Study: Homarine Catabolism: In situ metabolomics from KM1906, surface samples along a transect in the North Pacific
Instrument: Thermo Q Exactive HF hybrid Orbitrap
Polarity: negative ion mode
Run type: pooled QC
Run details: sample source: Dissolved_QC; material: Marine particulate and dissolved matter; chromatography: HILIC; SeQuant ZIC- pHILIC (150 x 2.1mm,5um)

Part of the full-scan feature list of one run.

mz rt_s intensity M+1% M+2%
212.241 397 1.5e5 - -
130.040 397 1.5e5 - -
62.970 397 7.0e4 - -
157.012 397 5.8e4 - -
219.008 398 4.2e4 - -
188.035 399 8.8e4 - -
195.906 399 4.6e4 - -
241.907 400 1.5e5 - -
95.028 400 5.4e4 - -
292.192 400 4.2e4 - -
120.045 400 3.9e4 - -
82.040 401 1.8e5 - -
414.877 401 5.7e4 - -
146.965 402 1.4e5 - -
164.035 402 1.3e5 - -
337.907 402 7.4e4 - -
358.882 402 5.2e4 - -
126.904 403 9.8e4 - -
206.163 404 7.5e4 - -
87.008 404 5.2e4 - -
354.867 405 6.1e4 - -
214.018 405 4.7e4 - -
169.123 405 3.3e4 - -
96.056 406 6.3e4 - -
146.097 406 5.7e4 - -
212.134 407 9.5e4 - -
298.914 407 6.1e4 - -
157.051 407 1.3e5 - -
183.983 407 9.1e4 - -
189.078 407 7.1e4 - -
187.062 407 4.9e4 - -
108.019 408 7.7e4 - -
358.881 408 5.4e4 - -
65.013 409 1.9e5 - -
114.935 409 5.6e4 - -
95.028 409 5.3e4 - -
115.003 409 4.9e4 - -
82.040 410 3.2e5 - -
68.013 410 2.9e5 - -
82.029 410 2.8e5 - -
92.024 410 2.5e5 - -
136.051 410 2.3e5 - -
111.055 410 2.1e5 - -
86.024 410 2.0e5 - -
123.056 410 2.0e5 - -
120.056 410 2.0e5 - -
150.067 410 1.9e5 - -
105.045 410 1.9e5 - -
65.997 410 1.8e5 - -
134.035 410 1.8e5 - -
81.045 410 1.6e5 - -
138.066 410 1.6e5 - -
133.051 410 1.5e5 - -
130.040 410 1.5e5 - -
110.035 410 1.4e5 - -
148.051 410 1.3e5 - -
124.051 410 1.3e5 - -
163.062 410 1.3e5 - -
66.009 410 1.2e5 - -
95.024 410 1.2e5 - -
122.071 410 1.2e5 - -
122.035 410 1.1e5 - -
107.024 410 1.1e5 - -
125.035 410 1.0e5 - -
173.083 410 9.2e4 - -
162.067 410 8.6e4 - -
97.040 410 8.6e4 - -
177.078 410 8.4e4 - -
137.035 410 7.3e4 - -
93.008 410 5.5e4 - -
149.046 410 4.4e4 - -
171.067 411 1.6e5 - -
121.051 411 1.6e5 - -
101.023 411 1.0e5 - -
119.053 411 9.5e4 - -
146.072 411 9.4e4 - -
147.067 411 8.7e4 - -
88.003 413 5.8e4 - -
128.035 413 4.1e4 - -
135.944 414 2.9e5 - -
227.299 414 7.7e4 - -
311.902 415 8.9e4 - -
283.630 415 5.8e4 - -
112.998 415 4.8e4 - -
121.029 416 1.6e5 - -
451.946 416 1.1e5 - -
202.006 416 7.6e4 - -
88.039 417 8.0e4 - -
422.994 417 7.1e4 - -
312.900 418 5.5e4 - -
146.024 418 5.3e4 - -
61.036 419 7.8e4 - -
284.981 419 7.5e4 - -
261.977 420 1.4e5 - -
327.949 420 6.2e4 - -
117.018 420 5.8e4 - -
117.055 421 5.8e4 - -
283.985 421 4.7e4 - -
137.035 421 6.9e4 - -
417.932 421 6.4e4 - -
